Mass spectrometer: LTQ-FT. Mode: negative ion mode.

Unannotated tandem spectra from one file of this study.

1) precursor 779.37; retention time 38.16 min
389.19 100

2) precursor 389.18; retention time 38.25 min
161.02 4
227.20 13
311.23 5
329.31 5
371.22 100
371.85 3

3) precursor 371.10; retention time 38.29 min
113.04 3
121.07 5
231.01 7
249.07 100
353.15 5

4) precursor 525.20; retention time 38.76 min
221.20 3
239.15 45
257.24 9
283.13 5
301.27 9
345.16 100
481.18 19

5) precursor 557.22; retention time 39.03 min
540.25 100

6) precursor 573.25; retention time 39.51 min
527.32 100

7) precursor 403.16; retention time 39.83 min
197.10 20
241.05 100

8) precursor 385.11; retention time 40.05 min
249.06 4
267.09 100

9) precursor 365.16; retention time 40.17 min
215.23 34
217.24 6
229.19 4
231.21 4
241.32 4
245.26 10
247.23 4
257.19 8
259.22 50
275.15 100
277.13 42
303.19 5
321.15 45
347.33 10

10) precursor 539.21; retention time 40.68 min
359.30 5
521.29 100

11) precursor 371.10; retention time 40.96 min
231.12 4
249.11 100

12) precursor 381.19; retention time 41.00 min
337.24 100

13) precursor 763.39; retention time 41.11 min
337.35 8
381.33 100

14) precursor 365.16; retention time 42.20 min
241.21 5
243.26 3
257.23 7
259.15 100
277.17 40
303.30 11
321.19 93
347.14 11

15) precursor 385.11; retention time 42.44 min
249.08 10
267.06 100

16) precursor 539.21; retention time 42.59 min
315.27 9
333.22 7
359.27 100
373.27 11
401.28 20
419.32 9

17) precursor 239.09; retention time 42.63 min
177.06 4
195.06 100
221.04 7

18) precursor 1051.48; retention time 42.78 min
525.28 100

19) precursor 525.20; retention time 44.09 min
363.34 4
507.31 100

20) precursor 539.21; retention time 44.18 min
359.24 5
521.35 100

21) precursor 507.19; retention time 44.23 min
239.16 29
283.16 100
327.20 65

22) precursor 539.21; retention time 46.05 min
315.28 5
333.22 13
359.21 100
373.20 20
375.29 7
401.19 6
419.34 7
479.25 3

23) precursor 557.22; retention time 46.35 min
349.39 3
511.36 100
539.39 3

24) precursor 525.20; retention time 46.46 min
363.21 100
405.25 22
435.25 10
465.19 70
479.30 3
507.23 7

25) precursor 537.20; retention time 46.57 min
269.28 5
311.22 4
313.14 6
331.29 17
357.18 100
371.18 21
373.26 6
399.26 24
417.27 10
519.16 4

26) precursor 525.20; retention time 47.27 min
363.15 100
405.23 22
435.17 7
465.28 37

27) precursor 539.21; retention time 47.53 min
271.25 7
289.30 6
307.25 3
315.29 7
333.27 9
343.25 5
359.30 47
373.32 9
377.23 28
401.18 3
451.42 6
477.17 7
495.24 100
496.27 5
521.38 5

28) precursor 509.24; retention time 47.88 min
285.35 5
303.32 39
304.27 3
329.29 7
347.26 6
419.30 8
420.68 10
421.30 34
465.31 58
466.33 10
491.31 100
492.39 8

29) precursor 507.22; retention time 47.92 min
239.25 4
327.22 7
419.24 100

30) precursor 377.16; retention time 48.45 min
359.21 100
